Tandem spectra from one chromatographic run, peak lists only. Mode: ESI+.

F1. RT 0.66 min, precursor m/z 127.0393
{84.9593, 100}  {98.9844, 6}  {102.9707, 29}  {108.0469, 6}  {115.9724, 7}  {116.9945, 17}  {127.0397, 85}

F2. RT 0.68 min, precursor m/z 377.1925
{116.0613, 10}  {122.0917, 8}  {152.0332, 7}  {154.0860, 7}  {176.0415, 8}  {182.9926, 7}  {210.0756, 11}  {215.1399, 16}  {216.1227, 38}  {240.1543, 10}
{256.0856, 10}  {270.9615, 8}  {293.1508, 21}  {298.0802, 7}  {313.2243, 9}  {323.1629, 15}  {341.1752, 100}  {343.1861, 14}  {351.0903, 15}  {359.1773, 24}
{361.1981, 11}  {377.1908, 73}

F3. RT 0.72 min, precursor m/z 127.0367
{81.0317, 6}  {84.9581, 53}  {98.9553, 8}  {102.9705, 18}  {109.0304, 8}  {110.0604, 7}  {120.9813, 5}  {122.0226, 8}  {127.0401, 100}

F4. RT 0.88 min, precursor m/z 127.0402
{81.0456, 5}  {84.9609, 100}  {96.0023, 6}  {102.9696, 12}  {120.9773, 19}  {127.0401, 100}

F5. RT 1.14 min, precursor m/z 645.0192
{215.0288, 39}  {359.2534, 47}  {367.9460, 37}  {370.9216, 46}  {398.7906, 46}  {422.0414, 56}  {477.3062, 100}  {481.4789, 53}  {487.6909, 54}  {492.9787, 44}
{495.8528, 60}  {506.0687, 39}  {508.9403, 68}  {513.1769, 37}  {531.0397, 42}  {543.8788, 42}  {544.2521, 75}  {545.8351, 40}  {546.2206, 40}  {560.8018, 51}
{573.7455, 67}  {575.7988, 58}

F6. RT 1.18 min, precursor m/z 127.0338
{82.0627, 6}  {84.0415, 16}  {84.9598, 100}  {85.9632, 9}  {98.9840, 9}  {102.9732, 21}  {112.9757, 5}

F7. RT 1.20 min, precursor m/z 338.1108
{130.0636, 100}  {156.0648, 42}  {169.0966, 37}  {183.1763, 26}  {200.0460, 40}  {206.9423, 27}  {208.9104, 26}  {215.0201, 79}  {229.9850, 45}  {230.1207, 40}
{233.9317, 39}  {258.0824, 31}  {264.9965, 31}  {292.0817, 52}  {312.9088, 47}  {313.0972, 31}  {317.3709, 26}  {322.1314, 31}  {322.2135, 27}  {323.2235, 31}
{336.1291, 35}

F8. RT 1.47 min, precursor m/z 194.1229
{95.0843, 6}  {105.0559, 7}  {134.9466, 5}  {135.0459, 6}  {142.9810, 5}  {170.9826, 18}  {179.0058, 9}  {194.1194, 100}

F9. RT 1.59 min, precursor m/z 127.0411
{84.9600, 64}  {97.0249, 9}  {99.0043, 9}  {99.0424, 8}  {102.9730, 20}  {108.0466, 6}  {120.9850, 5}  {127.0393, 100}

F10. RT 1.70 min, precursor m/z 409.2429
{98.0631, 12}  {99.0649, 17}  {126.0577, 26}  {159.1142, 11}  {160.9849, 14}  {214.2662, 12}  {215.1440, 100}  {217.0423, 10}  {258.0839, 11}  {278.9461, 13}
{282.0089, 17}  {287.9890, 13}  {304.1306, 10}  {312.1967, 36}  {330.9048, 13}  {338.1765, 12}  {339.2210, 26}  {340.4071, 15}  {342.0171, 10}  {353.1530, 10}
{357.2521, 14}  {361.0606, 11}

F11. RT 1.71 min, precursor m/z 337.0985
{82.0750, 22}  {84.9552, 32}  {130.0645, 100}  {136.9140, 20}  {137.0783, 24}  {174.9753, 23}  {187.1460, 19}  {193.1226, 19}  {197.0121, 19}  {208.0069, 17}
{208.9338, 23}  {223.1461, 22}  {249.0053, 30}  {266.9095, 29}  {279.1572, 30}  {283.2524, 21}  {296.9641, 26}  {312.8807, 21}  {324.0380, 28}  {324.0896, 15}
{325.3628, 25}  {331.2140, 22}

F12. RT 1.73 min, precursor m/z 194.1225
{118.9594, 38}  {135.0318, 60}  {154.9381, 71}  {162.9007, 44}  {164.9877, 100}  {168.0272, 73}  {173.0286, 33}  {176.9357, 44}

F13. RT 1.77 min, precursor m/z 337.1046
{132.0515, 6}  {210.8851, 5}  {219.0188, 5}  {232.9473, 6}  {234.0599, 5}  {236.0627, 7}  {239.0962, 5}  {243.9633, 7}  {271.9547, 4}  {274.9842, 10}
{293.1195, 5}  {296.0645, 11}  {302.9447, 5}  {308.9207, 6}  {310.8932, 6}  {312.9135, 8}  {319.2035, 4}  {322.1532, 7}  {326.9289, 4}  {331.2197, 10}
{335.1871, 5}  {337.1089, 100}

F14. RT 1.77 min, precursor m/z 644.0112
{229.9686, 7}  {234.1087, 6}  {252.9384, 7}  {302.8892, 8}  {317.1901, 7}  {320.8582, 11}  {323.9267, 8}  {371.9937, 7}  {397.9676, 7}  {407.4224, 7}
{452.8653, 8}  {472.5111, 8}  {479.1166, 7}  {502.8477, 7}  {515.9857, 6}  {520.4330, 7}  {523.5444, 9}  {572.9547, 7}  {603.2746, 9}  {641.0024, 12}
{641.4862, 9}  {644.0115, 100}

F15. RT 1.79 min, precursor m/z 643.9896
{99.0413, 50}  {239.0539, 71}  {361.0751, 52}  {425.8945, 52}  {430.9600, 48}  {460.9579, 67}  {464.5254, 67}  {469.0195, 100}  {479.7499, 52}  {500.7187, 52}
{500.8907, 48}  {505.9901, 60}  {510.3643, 71}  {546.7711, 50}  {557.4003, 58}  {561.6669, 54}  {569.5347, 71}  {573.9108, 50}  {602.1772, 58}  {608.2731, 48}
{625.6561, 69}  {626.9767, 71}

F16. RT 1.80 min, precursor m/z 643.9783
{226.9554, 62}  {291.9565, 67}  {304.8538, 84}  {315.1369, 78}  {364.8531, 58}  {385.1313, 69}  {385.8786, 62}  {402.0080, 67}  {415.8788, 62}  {439.1481, 69}
{451.0134, 60}  {464.6711, 78}  {477.5746, 60}  {483.6886, 100}  {507.4471, 91}  {507.8992, 62}  {509.6740, 76}  {538.9695, 60}  {561.2847, 91}  {564.2682, 73}
{564.3253, 62}  {630.2542, 93}

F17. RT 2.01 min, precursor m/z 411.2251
{110.0703, 30}  {156.0776, 46}  {201.0165, 10}  {212.1308, 14}  {214.1458, 10}  {230.1389, 23}  {265.0683, 12}  {294.1866, 12}  {312.1899, 13}  {336.2017, 10}
{351.2131, 23}  {364.2796, 10}  {369.2001, 26}  {369.6978, 29}  {393.1501, 13}  {393.2130, 100}  {393.6687, 14}  {393.7189, 35}  {394.1913, 11}  {394.2139, 23}
{402.2158, 49}  {411.2267, 24}

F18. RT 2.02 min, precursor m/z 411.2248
{110.0721, 15}  {156.0762, 22}  {163.0686, 8}  {212.1283, 17}  {230.1422, 27}  {278.9324, 7}  {309.1891, 12}  {341.2328, 9}  {350.8983, 7}  {352.2005, 8}
{353.2098, 9}  {369.1987, 16}  {369.7046, 11}  {384.2210, 7}  {393.1664, 12}  {393.2176, 100}  {393.6667, 12}  {393.7151, 70}  {394.2136, 10}  {402.2214, 17}
{402.7206, 16}  {411.2224, 29}

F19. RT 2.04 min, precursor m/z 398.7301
{110.0733, 42}  {130.0660, 10}  {156.0789, 44}  {178.1299, 21}  {197.0048, 17}  {215.0180, 13}  {223.1583, 40}  {224.1589, 11}  {249.0631, 11}  {252.1457, 10}
{261.9307, 11}  {262.9566, 10}  {285.0660, 12}  {312.1989, 10}  {314.9058, 13}  {337.0990, 11}  {353.3282, 12}  {357.0009, 10}  {365.3906, 12}  {389.6836, 10}
{397.1323, 11}  {398.7267, 100}

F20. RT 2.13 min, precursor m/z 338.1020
{149.0607, 15}  {158.8563, 14}  {159.0808, 13}  {163.0388, 13}  {185.0178, 20}  {192.9143, 16}  {206.9267, 17}  {233.0705, 16}  {234.9669, 20}  {250.1103, 20}
{258.0429, 14}  {269.1663, 14}  {288.0611, 27}  {289.0504, 20}  {293.9997, 16}  {295.1448, 13}  {312.9144, 19}  {313.2080, 29}  {314.9246, 14}  {327.0536, 18}
{331.1220, 16}  {338.1064, 100}

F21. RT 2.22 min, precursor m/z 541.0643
{108.0452, 5}  {112.9607, 3}  {156.0119, 73}  {157.0161, 16}  {158.0125, 5}  {165.2102, 4}  {190.0901, 4}  {247.0132, 4}  {253.1350, 3}  {271.0326, 100}
{272.0343, 25}  {273.0266, 10}  {324.1270, 3}  {328.9978, 3}  {387.0410, 3}  {439.9799, 4}  {469.1628, 2}  {484.4514, 3}  {493.9373, 2}  {508.0688, 2}
{519.0812, 3}  {539.3298, 3}

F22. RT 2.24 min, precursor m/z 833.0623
{271.0344, 2}  {293.0152, 100}  {294.0166, 13}  {295.0139, 8}  {311.0275, 7}  {313.0163, 1}  {562.9807, 1}  {563.0386, 18}  {564.0386, 4}  {565.0378, 4}

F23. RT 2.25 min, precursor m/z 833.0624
{144.0651, 1}  {257.9592, 1}  {271.0381, 5}  {293.0148, 100}  {294.0182, 11}  {295.0106, 13}  {295.9416, 1}  {311.0258, 7}  {334.0360, 2}  {345.0090, 1}
{459.2403, 1}  {464.3583, 1}  {545.1470, 1}  {563.0421, 17}  {564.0485, 3}  {565.0421, 1}  {677.1210, 1}  {678.7195, 1}  {687.7822, 1}  {694.3233, 1}
{829.0536, 2}  {831.4045, 1}

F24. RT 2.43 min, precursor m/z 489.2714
{120.0578, 70}  {131.0697, 38}  {146.0422, 63}  {147.0731, 34}  {173.0565, 32}  {185.0230, 31}  {214.1936, 51}  {249.7956, 34}  {251.0738, 66}  {288.9696, 32}
{333.9423, 38}  {356.8795, 44}  {376.1890, 100}  {383.4705, 34}  {403.1287, 30}  {406.1183, 39}  {420.2114, 33}  {428.1911, 44}  {430.9125, 31}  {444.0949, 30}
{469.0190, 36}  {489.2665, 71}

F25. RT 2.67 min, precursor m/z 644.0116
{97.0317, 11}  {261.0689, 10}  {299.0798, 9}  {301.1698, 11}  {301.9978, 9}  {337.9445, 13}  {355.0640, 10}  {373.0512, 11}  {379.9038, 14}  {388.0392, 11}
{394.4224, 12}  {399.0868, 10}  {407.1701, 10}  {433.4955, 9}  {445.1725, 11}  {449.1467, 10}  {489.8924, 9}  {511.3336, 11}  {540.5120, 15}  {592.6446, 16}
{629.6321, 9}  {644.0195, 100}

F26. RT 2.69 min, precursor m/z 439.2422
{118.9596, 13}  {119.0503, 20}  {141.0040, 12}  {147.0454, 66}  {148.0461, 30}  {148.0808, 14}  {166.0599, 14}  {187.1366, 12}  {204.0997, 91}  {224.1165, 14}
{249.9868, 12}  {275.1723, 29}  {276.2005, 15}  {292.2030, 100}  {304.0569, 14}  {341.0472, 12}  {345.0245, 23}  {387.8282, 18}  {404.0262, 13}  {412.6964, 20}
{413.7044, 16}  {439.2445, 58}

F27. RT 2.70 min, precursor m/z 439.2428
{119.0480, 12}  {129.1024, 7}  {147.0457, 100}  {148.0459, 7}  {149.0500, 7}  {199.0065, 11}  {202.1156, 6}  {203.1063, 6}  {204.1049, 63}  {205.1041, 14}
{219.0912, 6}  {237.0935, 7}  {275.1747, 31}  {292.2016, 72}  {293.2059, 31}  {318.1450, 5}  {362.1095, 5}  {398.9548, 5}  {406.8509, 5}  {423.1688, 7}
{437.2388, 5}  {439.2421, 33}

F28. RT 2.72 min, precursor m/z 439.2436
{88.0512, 5}  {118.0547, 4}  {119.0468, 23}  {147.0446, 100}  {148.0463, 8}  {149.0494, 5}  {201.0540, 7}  {203.1135, 5}  {204.1024, 51}  {205.0970, 5}
{218.1138, 9}  {221.1301, 5}  {236.0401, 4}  {256.0678, 7}  {275.1780, 15}  {292.1685, 4}  {292.2055, 66}  {293.2072, 26}  {367.1675, 5}  {423.1132, 4}
{436.7126, 4}  {439.2412, 18}

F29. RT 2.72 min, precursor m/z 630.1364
{85.0285, 37}  {129.0517, 18}  {143.0003, 8}  {161.0106, 12}  {177.0539, 8}  {303.0492, 100}  {304.0617, 10}  {305.0534, 18}  {324.0244, 15}  {331.1036, 31}
{340.9984, 15}  {359.0090, 16}  {377.0177, 28}  {395.0288, 47}  {419.0194, 12}  {476.0765, 16}  {476.5746, 12}  {477.0860, 9}  {479.1198, 27}  {488.1696, 9}
{622.0205, 16}  {630.1382, 65}

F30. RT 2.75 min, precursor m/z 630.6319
{158.1197, 22}  {201.0031, 23}  {284.1048, 21}  {286.7809, 20}  {303.0518, 100}  {321.9814, 21}  {324.0401, 25}  {331.1070, 49}  {377.0246, 32}  {377.1645, 19}
{391.1458, 21}  {392.9359, 20}  {395.0280, 30}  {417.9404, 39}  {440.2155, 23}  {443.9903, 21}  {488.0955, 20}  {514.2564, 20}  {532.5966, 22}  {617.7950, 19}
{627.6494, 20}  {630.6354, 44}

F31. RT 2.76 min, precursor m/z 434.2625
{119.0479, 10}  {121.0789, 4}  {146.8347, 6}  {147.0458, 100}  {177.1239, 4}  {203.1320, 5}  {204.1037, 69}  {211.1441, 6}  {218.1201, 5}  {221.1330, 13}
{235.0685, 5}  {265.1474, 5}  {274.1905, 5}  {275.1786, 21}  {292.2021, 46}  {297.1036, 7}  {315.1529, 4}  {321.1963, 9}  {352.8848, 4}  {380.9242, 5}
{396.2202, 5}  {419.1339, 4}

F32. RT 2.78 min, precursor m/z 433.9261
{86.0975, 7}  {110.0701, 4}  {119.0498, 10}  {126.0614, 3}  {129.1386, 5}  {136.0827, 3}  {147.0446, 100}  {155.1197, 4}  {156.0727, 4}  {183.1490, 7}
{203.1203, 6}  {204.1038, 64}  {218.1290, 4}  {221.1292, 6}  {274.1969, 12}  {275.1752, 13}  {292.2022, 38}  {389.1734, 4}  {396.2324, 10}  {396.9043, 4}
{421.2206, 5}  {432.2516, 5}

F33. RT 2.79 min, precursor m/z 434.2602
{110.0704, 4}  {119.0492, 11}  {120.0552, 3}  {146.1626, 2}  {147.0447, 100}  {156.0807, 2}  {203.1195, 6}  {204.1026, 57}  {207.0631, 2}  {218.1167, 4}
{221.1305, 5}  {260.0233, 2}  {274.1922, 8}  {275.1750, 19}  {292.2029, 38}  {315.1355, 2}  {329.9861, 2}  {367.1671, 4}  {391.2283, 2}  {396.2375, 2}
{397.2440, 2}  {421.2141, 2}

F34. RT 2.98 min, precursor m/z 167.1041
{84.9591, 100}  {102.9713, 31}  {124.0852, 5}  {125.9868, 34}  {143.9958, 28}  {151.0091, 7}  {162.0057, 32}  {167.1026, 24}

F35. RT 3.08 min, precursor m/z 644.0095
{126.0567, 16}  {175.0480, 12}  {266.8426, 10}  {277.0540, 10}  {362.8139, 17}  {377.6833, 12}  {409.9965, 10}  {439.0966, 10}  {490.9525, 13}  {512.7570, 16}
{516.1404, 11}  {521.0004, 10}  {523.8484, 11}  {534.7833, 12}  {574.5889, 10}  {591.5029, 12}  {599.2330, 12}  {606.6533, 10}  {640.2107, 10}  {641.0074, 16}
{641.8105, 11}  {644.0117, 100}

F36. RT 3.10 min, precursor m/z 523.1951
{145.0279, 18}  {177.0301, 12}  {177.0559, 63}  {178.0590, 20}  {211.0877, 15}  {213.1054, 12}  {227.1223, 15}  {255.1160, 22}  {256.1157, 9}  {283.1061, 22}
{301.1190, 100}  {302.1207, 25}  {303.1446, 9}  {329.1636, 12}  {334.1803, 11}  {335.0302, 9}  {337.2236, 9}  {347.1669, 20}  {348.1789, 10}  {458.9647, 9}
{475.2071, 9}  {521.1808, 14}

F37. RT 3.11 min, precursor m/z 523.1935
{149.0603, 7}  {177.0575, 37}  {210.0907, 7}  {210.9601, 7}  {227.0807, 8}  {241.1003, 12}  {255.1166, 40}  {256.1218, 9}  {281.0650, 10}  {283.1079, 13}
{301.0684, 8}  {301.1169, 100}  {302.1248, 13}  {303.1272, 7}  {345.1158, 11}  {348.1605, 7}  {378.9232, 8}  {396.2937, 7}  {399.0731, 7}  {459.1384, 10}
{494.9084, 8}  {521.1583, 13}

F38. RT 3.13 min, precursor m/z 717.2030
{129.0572, 6}  {138.0566, 2}  {145.0543, 3}  {147.0679, 6}  {177.0506, 3}  {315.0493, 17}  {316.0560, 8}  {393.0924, 2}  {409.0942, 100}  {410.0999, 22}
{411.0969, 5}  {429.0594, 2}  {430.9275, 2}  {518.1010, 3}  {535.2567, 2}  {571.1463, 20}  {572.1448, 6}  {612.3951, 3}  {622.0479, 3}  {698.3244, 2}
{713.9361, 2}  {714.3757, 2}

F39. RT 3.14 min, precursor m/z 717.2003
{127.0424, 2}  {129.0551, 5}  {147.0596, 2}  {162.0614, 3}  {165.0199, 2}  {203.1320, 2}  {210.1115, 2}  {251.2158, 2}  {315.0506, 23}  {316.0481, 3}
{345.0939, 2}  {361.9554, 2}  {409.0940, 100}  {410.0953, 19}  {411.1012, 5}  {499.2687, 3}  {555.6521, 2}  {571.0852, 2}  {571.1475, 18}  {572.1461, 7}
{579.4324, 2}  {717.2021, 3}

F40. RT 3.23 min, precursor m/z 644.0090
{86.0977, 10}  {126.0541, 9}  {128.0907, 11}  {143.0027, 8}  {174.0818, 9}  {264.0138, 10}  {443.0359, 9}  {443.8731, 12}  {477.9124, 10}  {486.0001, 10}
{489.2556, 11}  {498.4366, 9}  {501.6931, 10}  {508.1185, 9}  {539.3599, 12}  {546.6249, 8}  {554.1094, 12}  {557.6960, 9}  {561.5881, 9}  {579.7914, 10}
{636.8084, 12}  {644.0092, 100}

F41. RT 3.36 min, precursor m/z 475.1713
{83.0872, 8}  {172.0745, 9}  {199.9700, 10}  {212.1167, 8}  {225.1034, 10}  {235.9799, 9}  {271.1421, 22}  {283.9545, 8}  {294.9093, 10}  {299.1414, 100}
{300.1442, 26}  {303.0513, 10}  {350.0946, 10}  {350.8797, 9}  {353.9253, 9}  {417.9604, 9}  {430.8825, 8}  {431.0272, 12}  {431.0560, 8}  {452.0472, 10}
{465.5712, 13}  {475.1708, 26}

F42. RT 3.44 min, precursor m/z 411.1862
{145.0303, 37}  {147.0447, 25}  {148.0479, 12}  {177.0559, 100}  {181.0219, 7}  {201.0431, 8}  {219.0211, 7}  {235.1392, 17}  {244.9440, 8}  {265.1601, 11}
{301.9467, 8}  {331.0836, 7}  {335.2469, 8}  {338.8475, 12}  {362.9933, 8}  {371.4002, 7}  {372.1015, 11}  {373.4408, 8}  {383.6521, 10}  {389.1671, 9}
{389.9564, 11}  {411.1899, 43}

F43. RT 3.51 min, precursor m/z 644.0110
{107.0236, 11}  {136.0772, 11}  {154.8832, 9}  {173.0611, 12}  {178.1274, 10}  {391.1487, 11}  {432.5238, 10}  {456.5063, 10}  {463.1960, 11}  {473.0798, 10}
{477.1913, 10}  {530.3349, 11}  {538.0104, 14}  {539.0014, 13}  {555.5464, 11}  {561.3544, 11}  {570.9822, 10}  {586.4163, 11}  {619.4631, 10}  {626.2774, 11}
{641.5504, 10}  {644.0116, 100}

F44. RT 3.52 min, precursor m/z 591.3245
{164.0723, 10}  {175.0374, 8}  {197.1059, 10}  {253.0363, 9}  {287.9406, 9}  {338.7499, 8}  {343.1649, 100}  {344.1667, 18}  {345.1702, 8}  {351.0413, 8}
{368.0499, 12}  {384.0008, 9}  {422.1718, 8}  {430.9691, 9}  {453.0308, 11}  {480.8427, 9}  {496.0867, 8}  {503.0114, 11}  {570.2845, 9}  {584.5789, 9}
{589.3152, 10}  {591.3182, 67}

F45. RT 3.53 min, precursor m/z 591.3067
{164.0728, 18}  {209.1065, 9}  {226.1342, 14}  {255.2137, 9}  {281.0790, 10}  {341.9485, 10}  {343.1678, 100}  {363.9416, 14}  {367.1416, 9}  {390.9117, 9}
{399.1404, 15}  {426.3444, 9}  {467.2347, 10}  {475.1681, 9}  {503.5645, 10}  {510.4592, 12}  {510.6063, 10}  {530.5251, 9}  {531.8397, 14}  {544.7460, 11}
{547.0328, 14}  {557.7772, 14}

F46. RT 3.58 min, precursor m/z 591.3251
{133.0864, 6}  {135.0825, 5}  {159.9199, 6}  {164.0697, 7}  {177.0590, 6}  {247.2153, 6}  {248.9852, 5}  {285.1545, 7}  {320.2021, 6}  {324.9397, 5}
{328.0587, 6}  {339.0593, 6}  {343.1667, 100}  {344.1693, 39}  {345.1778, 7}  {461.4424, 6}  {467.2350, 7}  {512.9073, 5}  {540.1039, 6}  {547.0331, 6}
{589.3193, 11}  {591.3164, 48}

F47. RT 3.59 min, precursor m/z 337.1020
{147.9729, 6}  {177.0617, 7}  {188.0814, 5}  {189.0136, 6}  {197.1366, 6}  {200.9480, 5}  {211.0754, 5}  {217.1126, 7}  {242.0842, 4}  {250.9366, 4}
{258.0422, 4}  {266.1303, 10}  {281.2147, 4}  {293.2063, 5}  {295.1675, 4}  {295.1964, 10}  {304.9646, 4}  {309.0565, 6}  {319.1491, 8}  {333.1509, 6}
{337.1064, 100}

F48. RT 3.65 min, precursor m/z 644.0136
{147.0419, 8}  {207.0767, 8}  {215.1314, 11}  {241.0206, 8}  {293.2113, 12}  {317.1216, 9}  {350.0833, 12}  {363.0839, 8}  {377.1744, 9}  {381.3637, 12}
{391.2422, 13}  {422.9979, 9}  {446.0995, 10}  {481.1756, 9}  {484.5673, 8}  {514.0892, 8}  {526.0176, 8}  {541.0341, 9}  {562.7632, 8}  {621.9049, 9}
{623.7314, 8}  {644.0074, 100}

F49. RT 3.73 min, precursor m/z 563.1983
{130.0688, 8}  {151.9820, 8}  {154.9283, 8}  {156.0601, 8}  {188.0336, 10}  {200.1372, 8}  {244.0566, 8}  {294.0558, 8}  {348.0838, 8}  {356.8969, 8}
{358.1155, 11}  {370.9734, 9}  {387.1743, 100}  {388.1788, 15}  {405.6525, 10}  {438.1707, 8}  {466.1525, 9}  {492.3244, 8}  {499.5352, 16}  {525.0257, 11}
{549.3955, 9}  {563.1988, 32}

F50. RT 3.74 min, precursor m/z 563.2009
{177.9476, 9}  {190.1236, 10}  {212.9781, 11}  {213.7912, 9}  {280.0141, 9}  {303.1833, 9}  {343.1021, 9}  {387.0776, 10}  {387.1717, 100}  {388.1725, 35}
{389.1802, 9}  {398.9496, 11}  {401.1309, 11}  {408.3797, 10}  {424.1638, 10}  {436.9809, 10}  {453.8716, 10}  {515.6668, 11}  {523.1897, 11}  {560.2845, 13}
{560.3132, 10}  {563.2042, 45}

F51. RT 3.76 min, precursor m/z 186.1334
{84.9541, 5}  {93.0406, 7}  {95.0166, 10}  {99.0627, 8}  {102.9706, 8}  {117.0574, 9}  {127.0948, 9}  {129.9427, 6}  {134.0145, 8}  {143.9978, 21}
{144.9916, 10}  {145.1065, 16}  {155.9775, 6}  {162.9992, 8}  {163.1161, 100}  {163.9400, 8}  {180.9598, 5}  {181.1279, 32}  {181.9760, 9}

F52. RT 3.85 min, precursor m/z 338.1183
{121.0666, 47}  {127.0431, 47}  {132.0631, 33}  {156.0158, 35}  {204.0478, 53}  {210.9080, 37}  {234.1328, 44}  {269.1313, 33}  {271.8669, 33}  {287.0004, 40}
{290.1565, 44}  {296.1624, 100}  {310.1944, 44}  {318.1804, 40}  {319.1600, 58}  {320.6710, 40}  {322.2454, 35}  {327.6809, 77}  {328.1353, 54}  {328.1649, 79}
{331.2161, 35}  {333.4097, 33}

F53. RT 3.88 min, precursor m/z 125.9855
{84.9595, 100}  {85.9634, 7}  {102.9697, 31}  {108.0441, 5}  {116.9733, 7}

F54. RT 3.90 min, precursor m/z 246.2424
{115.9888, 47}  {124.9967, 34}  {161.0592, 31}  {180.9592, 36}  {199.1329, 32}  {206.1350, 29}  {209.1322, 68}  {228.2374, 100}  {228.9373, 42}  {231.0287, 27}
{236.1338, 34}

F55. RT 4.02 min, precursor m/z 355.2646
{97.0652, 7}  {107.0854, 6}  {115.0856, 7}  {135.1184, 7}  {165.1279, 6}  {189.1592, 8}  {207.1376, 7}  {213.1645, 7}  {245.1555, 8}  {247.1818, 8}
{249.0152, 8}  {249.1846, 7}  {281.0266, 8}  {295.0155, 6}  {312.9915, 8}  {324.8185, 7}  {325.1046, 8}  {329.9898, 7}  {333.1357, 6}  {348.6736, 8}
{353.2659, 9}  {355.2676, 100}

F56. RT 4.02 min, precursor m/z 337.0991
{77.0375, 74}  {80.0584, 94}  {87.0437, 66}  {117.9661, 71}  {123.0246, 69}  {132.0419, 60}  {176.0280, 80}  {215.0083, 66}  {219.0197, 63}  {224.8916, 74}
{228.9439, 86}  {235.2209, 77}  {241.0785, 71}  {242.0202, 66}  {244.0074, 86}  {266.9330, 66}  {296.1647, 71}  {296.6733, 100}  {329.0876, 74}  {329.1642, 83}
{331.2109, 69}  {335.1801, 63}

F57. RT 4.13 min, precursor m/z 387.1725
{99.0847, 8}  {100.0807, 9}  {129.1035, 9}  {144.1115, 6}  {185.1291, 8}  {199.0006, 8}  {237.0071, 7}  {245.1120, 8}  {291.0066, 8}  {305.1504, 16}
{314.1633, 15}  {319.9519, 6}  {326.9353, 6}  {331.0282, 8}  {334.2256, 8}  {336.0574, 7}  {336.6898, 6}  {339.3824, 6}  {343.1049, 14}  {344.1159, 12}
{385.2781, 13}  {387.1705, 100}

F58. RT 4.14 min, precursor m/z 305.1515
{133.0689, 10}  {137.0311, 12}  {139.0504, 9}  {158.9917, 10}  {163.1503, 10}  {195.0262, 16}  {199.8928, 10}  {200.9696, 9}  {215.0924, 12}  {215.1219, 10}
{224.1303, 11}  {235.1007, 9}  {246.0969, 10}  {248.1106, 11}  {251.1025, 10}  {253.0716, 9}  {269.1144, 15}  {281.9246, 10}  {287.1195, 11}  {296.1469, 29}
{303.0498, 11}  {305.1537, 100}

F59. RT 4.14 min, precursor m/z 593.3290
{89.0567, 4}  {188.1098, 3}  {196.0885, 3}  {203.1065, 2}  {226.9508, 3}  {254.0529, 3}  {343.1690, 9}  {385.3163, 3}  {411.9307, 4}  {435.0724, 3}
{468.0578, 3}  {492.1974, 3}  {514.4645, 3}  {553.3383, 3}  {561.3442, 3}  {568.7932, 3}  {582.9684, 3}  {589.1682, 3}  {590.3262, 7}  {591.2211, 7}
{591.3179, 3}  {593.3318, 100}

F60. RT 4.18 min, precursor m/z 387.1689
{149.0447, 5}  {154.9947, 6}  {160.9947, 6}  {186.1497, 9}  {188.9374, 6}  {227.1164, 6}  {250.9376, 5}  {271.1140, 5}  {288.7222, 6}  {298.1042, 5}
{303.3793, 5}  {313.1328, 5}  {315.1354, 7}  {331.1301, 6}  {342.0297, 6}  {343.1088, 17}  {348.1398, 8}  {358.1373, 9}  {364.1685, 6}  {385.1846, 8}
{385.2723, 8}  {387.1718, 100}

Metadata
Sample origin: Homo sapiens
MS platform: impact
Sample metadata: material: feces; extract: ethanol-water (9:1); clinical group: healthy; method: C18 reverse phase, ESI positive, Maxis Impact HD; time: day 2
Project: Malawi Legume Study
Keywords: Stool, metabolomics
